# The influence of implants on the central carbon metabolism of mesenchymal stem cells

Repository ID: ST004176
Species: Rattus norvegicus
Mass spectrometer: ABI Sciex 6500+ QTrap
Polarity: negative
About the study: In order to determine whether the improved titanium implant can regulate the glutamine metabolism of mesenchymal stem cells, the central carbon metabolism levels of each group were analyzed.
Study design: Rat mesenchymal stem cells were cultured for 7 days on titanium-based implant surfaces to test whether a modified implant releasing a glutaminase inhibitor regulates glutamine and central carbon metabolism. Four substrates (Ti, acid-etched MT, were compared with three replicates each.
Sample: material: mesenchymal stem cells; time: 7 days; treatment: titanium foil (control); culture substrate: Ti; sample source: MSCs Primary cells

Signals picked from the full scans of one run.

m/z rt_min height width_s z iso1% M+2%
136.800 0.11 3.7e3 3 - - -
205.900 0.20 3.0e3 2 - - -
205.900 0.59 3.0e3 5 - - -
205.900 0.67 3.7e3 5 - - -
136.800 0.83 2.0e3 4 - - -
78.900 0.88 4.7e3 3 - - -
205.900 0.89 1.2e5 2 - - -
205.900 1.28 1.7e3 3 - - -
78.900 1.43 4.0e3 3 - - -
205.900 1.48 1.7e3 3 - - -
78.900 1.59 1.7e3 3 - - -
205.900 1.80 2.5e4 7 - - -
205.900 2.15 2.0e3 2 - - -
205.900 2.19 2.0e3 4 - - -
205.900 2.36 3.0e3 2 - - -
205.900 3.02 1.5e4 6 - - -
205.900 3.59 3.0e3 7 - - -
205.900 3.99 3.0e3 6 - - -
205.900 4.02 3.0e3 6 - - -
232.900 4.25 1.3e3 3 - - -
78.900 4.31 2.0e3 10 - - -
136.800 4.36 2.3e3 3 - - -
205.900 4.37 6.3e3 4 - - -
78.900 4.43 2.3e3 2 - - -
78.900 4.56 3.3e3 3 - - -
136.800 4.59 4.0e3 2 - - -
136.800 4.96 1.7e3 2 - - -
205.900 5.03 1.7e3 5 - - -
136.800 5.13 2.7e3 2 - - -
205.900 5.16 2.0e3 3 - - -
78.900 5.23 1.7e3 6 - - -
136.800 5.42 5.7e3 5 - - -
205.900 5.42 5.3e3 5 - - -
136.800 5.54 1.7e3 3 - - -
78.900 5.68 7.7e4 4 - - -
205.900 5.69 4.3e3 4 - - -
232.900 5.76 1.3e3 5 - - -
78.900 5.77 2.8e4 3 - - -
136.800 5.77 2.0e3 4 - - -
205.900 5.93 1.7e3 2 - - -
232.900 5.94 1.7e3 3 - - -
78.900 6.07 7.0e3 3 - - -
136.800 6.07 5.7e3 11 - - -
205.900 6.13 2.3e3 4 - - -
205.900 6.18 2.7e3 4 - - -
136.800 6.43 2.3e3 4 - - -
205.900 6.73 2.7e3 6 - - -
136.800 6.77 2.4e4 5 - - -
205.900 6.87 2.0e3 2 - - -
78.900 6.94 3.0e3 4 - - -
136.800 7.00 3.0e3 5 - - -
205.900 7.10 3.7e3 6 - - -
136.800 7.29 9.3e3 4 - - -
78.900 7.29 6.3e3 4 - - -
205.900 7.31 4.0e3 2 - - -
205.900 7.43 2.3e3 2 - - -
205.900 7.50 2.0e3 2 - - -
136.800 7.54 1.7e3 3 - - -
78.900 7.62 1.4e4 3 - - -
205.900 7.70 2.7e3 2 - - -
177.900 7.97 1.7e3 1 - - -
78.900 7.97 2.3e3 6 - - -
136.800 8.01 1.7e3 3 - - -
205.900 8.04 2.7e3 2 - - -
205.900 8.11 2.3e3 2 - - -
136.800 8.12 5.7e3 3 - - -
78.900 8.27 1.3e3 3 - - -
177.800 8.43 1.3e3 5 - - -
219.800 8.45 5.0e3 2 - - -
136.800 8.48 2.4e4 5 - - -
205.900 8.52 3.3e3 2 - - -
78.900 8.58 2.1e4 4 - - -
78.900 8.74 2.3e3 5 - - -
177.900 8.75 3.7e3 4 - - -
232.300 8.77 1.7e3 6 - - -
78.900 8.87 3.7e3 2 - - -
136.800 8.89 2.0e3 6 - - -
205.900 8.92 1.7e3 5 - - -
177.900 9.01 1.3e3 3 - - -
205.900 9.04 1.7e3 4 - - -
136.800 9.13 5.0e3 3 - - -
78.900 9.20 3.7e3 2 - - -
205.900 9.20 2.7e3 6 - - -
205.900 9.30 2.7e3 2 - - -
232.300 9.39 5.0e3 4 - - -
136.800 9.45 6.7e3 6 - - -
78.900 9.60 5.7e3 6 - - -
205.900 9.65 1.1e5 4 - - -
136.800 9.70 8.0e3 5 - - -
78.900 9.77 6.0e3 3 - - -
136.800 9.88 3.3e3 3 - - -
177.800 9.88 2.0e3 2 - - -
205.900 9.89 1.7e3 2 - - -
205.900 9.97 1.7e3 3 - - -
136.800 10.00 2.2e4 3 - - -
205.900 10.12 2.7e3 2 - - -
177.800 10.17 5.0e3 9 - - -
136.800 10.19 3.7e3 4 - - -
78.900 10.20 1.3e4 4 - - -
177.900 10.29 3.3e3 4 - - -
